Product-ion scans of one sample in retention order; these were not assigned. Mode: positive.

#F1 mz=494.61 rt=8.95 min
strong (>30%): 494.57
medium (5-30%): 288.93 226.95
weak (<5%): 494.37 489.37 438.33 385.15 377.48 367.22 362.19 361.75 271.05 269.30 219.06 203.12 137.09 133.98 124.46

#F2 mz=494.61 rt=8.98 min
strong (>30%): 494.56
medium (5-30%): 288.92 226.95
weak (<5%): 492.55 428.89 427.29 425.41 425.14 340.16 301.18 294.95 270.31 246.86 242.93 230.55 184.06 177.11 108.71

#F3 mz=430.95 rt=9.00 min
strong (>30%): 226.95
medium (5-30%): 431.34 431.28 431.24 430.79 429.30 429.20 396.04 371.16 362.93 306.93 305.90 295.93 268.87 219.06 172.11 158.97 121.10

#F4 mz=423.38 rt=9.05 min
strong (>30%): 423.34
medium (5-30%): 405.94 400.28 333.85 288.92 259.08 218.91 97.00
weak (<5%): 376.80 357.14 354.25 345.39 313.21 259.71 236.59 226.95 178.82 154.01

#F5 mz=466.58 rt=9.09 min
strong (>30%): 466.53
weak (<5%): 466.24 443.93 423.07 419.19 401.01 399.93 399.14 373.20 353.30 288.05 278.90 270.32 245.07 242.28 216.49 145.12 134.10

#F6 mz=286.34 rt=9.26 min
strong (>30%): 286.31
medium (5-30%): 284.30 268.30
weak (<5%): 286.26 286.18 281.70 269.86 232.89 220.93 206.07 174.22 170.08 157.12 146.12 143.04 122.06

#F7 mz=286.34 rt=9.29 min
strong (>30%): 286.31
medium (5-30%): 284.29 220.94 84.57
weak (<5%): 268.35 243.57 243.13 233.62 232.07 229.10 226.93 218.91 208.33 184.89 171.97 146.53 145.96 85.68

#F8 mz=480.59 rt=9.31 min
strong (>30%): 480.55
medium (5-30%): 480.62 480.31 480.27 476.49 468.38 463.39 445.29 441.28 382.43 364.89 346.86 316.71 299.16 220.95 216.93 141.87 135.05

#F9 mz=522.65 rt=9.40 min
strong (>30%): 522.60
weak (<5%): 522.77 522.53 520.58 520.27 456.98 389.85 386.82 381.17 376.42 357.13 272.33 271.31 270.31 250.74 227.90 216.92 184.89

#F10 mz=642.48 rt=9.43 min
strong (>30%): 642.42
medium (5-30%): 640.94 640.45 639.94 639.41 631.94 574.90 505.82 504.86 492.10 424.90 421.87 389.21 372.17 367.86 200.96 193.11 136.12

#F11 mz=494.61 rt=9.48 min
strong (>30%): 494.57
medium (5-30%): 226.95
weak (<5%): 494.65 494.24 493.00 492.55 439.78 368.03 362.93 329.83 319.23 294.94 292.92 288.92 270.31 242.29 219.17 203.04

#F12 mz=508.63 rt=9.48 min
strong (>30%): 508.58
medium (5-30%): 508.67 508.35 505.27 493.31 460.16 439.16 438.18 437.23 408.79 398.83 383.13 381.18 371.16 304.90 304.87 226.22 223.09

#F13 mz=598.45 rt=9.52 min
strong (>30%): 598.40
medium (5-30%): 598.24 596.41 595.92 595.38 588.31 587.92 579.94 563.34 562.87 465.21 464.87 452.20 227.95 226.95 215.16 199.13 158.97

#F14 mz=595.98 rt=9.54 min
strong (>30%): 595.91 587.91 561.37 554.12 550.77 526.83 499.33 494.56 472.80 362.92 350.96 326.90 310.20 294.94 269.19 235.12 226.95 144.08

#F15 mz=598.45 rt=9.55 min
strong (>30%): 598.40
medium (5-30%): 596.92 596.42 595.92 595.39 595.35 592.52 587.41 578.47 551.05 494.56 488.93 441.09 401.28 336.26 226.95 219.10 118.09

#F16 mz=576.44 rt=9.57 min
strong (>30%): 576.38
medium (5-30%): 574.91 574.40 573.38 500.83 447.90 442.86 441.29 438.20 437.88 373.15 371.01 362.93 309.33 288.96 288.92 187.10 158.96

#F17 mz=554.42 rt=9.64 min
strong (>30%): 554.37
medium (5-30%): 552.39 551.89 226.96
weak (<5%): 551.64 551.34 543.91 540.91 536.53 522.27 516.30 489.77 352.90 288.93 276.16 253.17 158.97 122.10

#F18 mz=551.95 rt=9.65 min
strong (>30%): 552.35 552.11 551.89 551.85 549.86 548.84 544.37 543.88 486.35 358.27 341.34 333.20 301.24 278.93 243.17 210.11 158.97 147.10

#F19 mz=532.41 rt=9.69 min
strong (>30%): 532.36
medium (5-30%): 529.87 522.37 521.87 408.78 396.91 395.72 358.27 242.92 232.13 188.60 117.09
weak (<5%): 532.45 519.76 498.31 360.88 351.25 268.30

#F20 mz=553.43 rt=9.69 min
strong (>30%): 553.38
medium (5-30%): 553.18 551.64 551.40 550.87 549.87 518.33 511.83 491.74 489.90 419.78 377.22 358.27 315.15 301.22 272.21 226.94 214.16

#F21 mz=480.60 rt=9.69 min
strong (>30%): 480.55
medium (5-30%): 480.22 464.53 464.50 305.14 293.66 242.29 228.27
weak (<5%): 284.32 254.28 226.95 196.02 157.10 90.97

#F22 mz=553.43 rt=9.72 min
strong (>30%): 553.38
medium (5-30%): 553.46 553.28 551.35 550.31 547.90 542.89 528.00 519.33 518.84 362.93 323.08 296.33 294.18 226.95 214.15 194.09 193.20

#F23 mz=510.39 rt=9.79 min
strong (>30%): 510.34 508.58
medium (5-30%): 510.58 507.81 483.25 474.83 403.31 382.22 380.29 374.88 373.16 346.67 330.18 306.89 254.14
weak (<5%): 373.22 269.55 238.90

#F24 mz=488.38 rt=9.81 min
strong (>30%): 488.33
medium (5-30%): 488.14 486.83 486.49 486.35 485.35 485.30 477.33 383.15 354.89 352.98 291.16 255.90 243.94 226.95 210.13 188.60 158.96

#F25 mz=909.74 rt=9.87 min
strong (>30%): 909.65
medium (5-30%): 907.84 906.79 863.79 863.59 838.83 770.84 702.88 644.92 550.14 521.15 453.25 362.92 308.89 226.95 224.70 158.97 131.79

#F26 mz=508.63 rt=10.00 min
strong (>30%): 508.58
medium (5-30%): 462.15 442.86 439.15 306.89 238.91 226.95
weak (<5%): 506.43 486.82 440.14 374.22 371.16 340.84 302.85 289.93 262.90 244.62 49.34

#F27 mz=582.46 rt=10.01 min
strong (>30%): 582.40
medium (5-30%): 582.76 582.34 582.27 582.19 580.58 564.57 561.39 553.88 546.87 518.82 469.37 444.81 443.90 252.87 243.93 226.95

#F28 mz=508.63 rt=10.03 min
strong (>30%): 508.58
medium (5-30%): 508.33 508.25 476.35 439.15 413.27 334.75 306.90 305.13 285.34 284.33 271.31 259.05 229.19 226.95 177.11 175.96 158.97

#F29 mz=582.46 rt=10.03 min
strong (>30%): 582.40
medium (5-30%): 579.91 574.54 571.92 552.35 512.97 503.29 444.86 373.17 308.90 227.96 201.34 173.16 158.97
weak (<5%): 573.88 571.40 446.88 199.13

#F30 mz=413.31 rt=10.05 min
strong (>30%): 413.27
medium (5-30%): 413.38 411.48 410.47 391.61 373.17 371.17 348.11 343.15 301.14 266.84 257.74 247.90 214.26 186.22 161.13
weak (<5%): 324.23 155.25

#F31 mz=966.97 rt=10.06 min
strong (>30%): 495.30 494.57
medium (5-30%): 966.88 696.87 496.58 496.30 495.57 493.56 492.55 491.99 357.53 338.21 330.70 308.56 296.17 289.93 226.98 226.95

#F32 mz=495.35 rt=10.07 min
strong (>30%): 495.57 495.30
medium (5-30%): 226.95
weak (<5%): 495.38 493.54 493.32 492.55 435.66 362.92 313.17 300.85 294.93 288.92 268.30 258.31 242.28 158.96 158.09

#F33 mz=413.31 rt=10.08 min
strong (>30%): 413.27
medium (5-30%): 411.48 411.30 410.47 371.16 345.89 301.14 269.56
weak (<5%): 413.16 411.19 398.80 396.38 270.22 267.27 227.19 194.75 119.42 108.17

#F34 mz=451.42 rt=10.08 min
strong (>30%): 451.37 413.26
medium (5-30%): 449.39 448.31 414.27 384.20 333.18 297.59 268.88 228.24 203.91 185.89 174.99 158.96 76.38

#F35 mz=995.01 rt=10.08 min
strong (>30%): 523.60 522.60
medium (5-30%): 994.91 901.42 818.12 726.83 525.62 524.60 463.02 450.00 447.89 430.91 397.15 362.93 295.24 282.89 226.95 158.96

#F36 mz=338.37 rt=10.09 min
strong (>30%): 338.34
medium (5-30%): 329.26 321.32 305.32 303.30 296.30 226.22 219.80 192.46 185.18 179.18 163.14 149.24 141.22 139.11 132.94 128.16 121.10

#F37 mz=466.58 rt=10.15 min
strong (>30%): 466.53
medium (5-30%): 466.32 402.96 242.28
weak (<5%): 466.27 464.81 464.23 464.18 463.79 463.34 427.25 425.10 359.21 350.80 323.81 311.04 158.99 110.10

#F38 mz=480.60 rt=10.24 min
strong (>30%): 480.55
weak (<5%): 477.29 467.33 456.99 450.23 442.30 434.86 429.29 368.79 341.21 329.24 284.82 271.70 264.88 226.95 190.02 175.07 140.07

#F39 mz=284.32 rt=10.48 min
strong (>30%): 284.30
medium (5-30%): 284.36
weak (<5%): 284.14 282.20 279.32 266.28 247.23 245.87 240.23 238.25 214.14 206.45 196.21 187.18 186.18 178.17 117.60

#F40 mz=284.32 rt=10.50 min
strong (>30%): 284.29
medium (5-30%): 268.30 236.88 234.90 204.76 199.90 190.90 189.16 173.59 165.23 127.51 111.29 102.08 55.21

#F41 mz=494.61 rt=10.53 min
strong (>30%): 494.57
medium (5-30%): 226.95
weak (<5%): 492.55 475.93 430.92 386.00 379.05 375.28 362.92 357.20 318.77 288.93 279.78 270.31 245.00 242.29 208.78 158.97

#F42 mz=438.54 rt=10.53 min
strong (>30%): 438.50
medium (5-30%): 371.15 197.80
weak (<5%): 372.97 372.17 302.19 271.20 227.20 226.95 214.25 200.95 196.00 189.14 104.29

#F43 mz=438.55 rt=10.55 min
strong (>30%): 438.50
medium (5-30%): 371.17
weak (<5%): 432.42 357.16 340.20 329.24 301.17 300.66 299.12 265.10 242.29 241.00 215.25 214.25 213.37 158.96 153.05 106.96

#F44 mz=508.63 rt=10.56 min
strong (>30%): 508.58
medium (5-30%): 439.15 306.90 226.95
weak (<5%): 508.66 508.42 508.34 505.33 486.39 442.88 441.30 428.14 371.17 285.19 270.96 248.77 233.11 158.96

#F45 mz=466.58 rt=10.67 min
strong (>30%): 466.53
medium (5-30%): 466.81 466.36 466.32 464.52 404.39 399.80 393.21 123.11
weak (<5%): 463.37 401.21 377.65 365.17 363.93 263.12 233.72 202.01 158.96

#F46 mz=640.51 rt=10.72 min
strong (>30%): 640.45
medium (5-30%): 226.95
weak (<5%): 640.80 640.71 630.45 593.54 582.00 577.54 566.90 542.63 507.13 492.55 432.93 270.98 250.21 243.18 215.16 214.15

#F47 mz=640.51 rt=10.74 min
strong (>30%): 640.45
medium (5-30%): 226.95
weak (<5%): 640.59 638.69 638.63 637.97 631.72 507.15 482.88 439.14 432.91 371.16 310.94 283.27 243.18 232.56 216.92 175.16

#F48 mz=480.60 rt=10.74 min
strong (>30%): 480.55
medium (5-30%): 480.75 441.29
weak (<5%): 480.40 442.30 421.68 372.16 362.93 284.33 256.30 242.29 233.07 228.26 226.95 184.88 158.96 113.13

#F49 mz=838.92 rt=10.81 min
strong (>30%): 226.95
medium (5-30%): 838.85 838.55 770.84 702.87 634.88 566.89 536.78 499.89 430.91 419.06 362.92 294.93 227.95 200.95 158.96 148.00
weak (<5%): 289.18

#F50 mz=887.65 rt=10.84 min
strong (>30%): 887.56 609.27
medium (5-30%): 887.67 841.27 828.54 817.28 785.56 609.62 533.25 522.61 474.94 430.90 379.91 369.79 301.09 294.93 227.95 226.95

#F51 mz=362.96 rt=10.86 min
strong (>30%): 226.95 158.96
medium (5-30%): 363.35 363.25 362.69 361.23 360.32 328.27 265.05 227.96 200.24 195.06 192.79 173.83 159.97 105.16 90.98 49.98

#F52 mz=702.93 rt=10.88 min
strong (>30%): 566.89 430.91 362.92 226.95 158.96
medium (5-30%): 702.86 699.47 698.99 634.89 498.90 494.56 431.92 363.92 301.10 294.94 226.18 159.96 148.23

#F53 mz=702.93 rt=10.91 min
strong (>30%): 566.90 430.91 226.95 158.96
medium (5-30%): 634.88 519.80 498.90 494.64 493.97 484.25 432.91 431.91 362.93 294.94 262.24 216.92 159.97 56.99

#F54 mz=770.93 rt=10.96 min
strong (>30%): 498.90 430.92 362.93 226.95 158.97
medium (5-30%): 770.84 702.86 634.87 566.89 516.24 498.67 495.58 430.84 401.23 320.86 294.94 158.02 140.55

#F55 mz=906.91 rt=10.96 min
strong (>30%): 904.56 770.85 226.95
medium (5-30%): 904.71 903.56 838.84 702.87 662.31 661.30 635.89 634.87 591.27 576.28 566.90 474.27 430.92 362.93 158.97

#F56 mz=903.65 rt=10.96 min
strong (>30%): 903.56 661.30 226.95
medium (5-30%): 901.64 702.87 662.30 634.88 575.27 519.24 498.91 430.92 362.92 294.94 286.16 265.97 253.28 242.92 158.97

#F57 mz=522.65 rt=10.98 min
strong (>30%): 522.60
weak (<5%): 522.47 520.58 489.32 270.31 184.89

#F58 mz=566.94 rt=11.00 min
strong (>30%): 430.91 362.93 226.95
medium (5-30%): 566.62 532.37 506.57 498.90 434.89 432.93 431.15 363.93 311.30 294.94 231.51 227.96 185.88 158.96 110.37

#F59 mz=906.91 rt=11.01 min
strong (>30%): 634.87 362.92 226.95
medium (5-30%): 904.57 903.57 838.89 770.85 702.86 663.31 662.30 661.30 591.26 575.27 498.92 459.22 430.91 361.41 227.95

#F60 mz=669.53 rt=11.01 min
strong (>30%): 669.46 498.90 226.95
medium (5-30%): 667.79 667.40 667.00 666.92 640.93 638.84 596.44 457.30 430.90 375.87 362.92 312.30 237.14 158.97 140.60

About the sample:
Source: Cyanobacteria
MS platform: maXis
Preparation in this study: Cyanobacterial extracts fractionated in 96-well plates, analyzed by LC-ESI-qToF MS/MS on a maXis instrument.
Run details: method: LC-ESI-qToF MS/MS, maXis
Dataset: Cyanobacteria
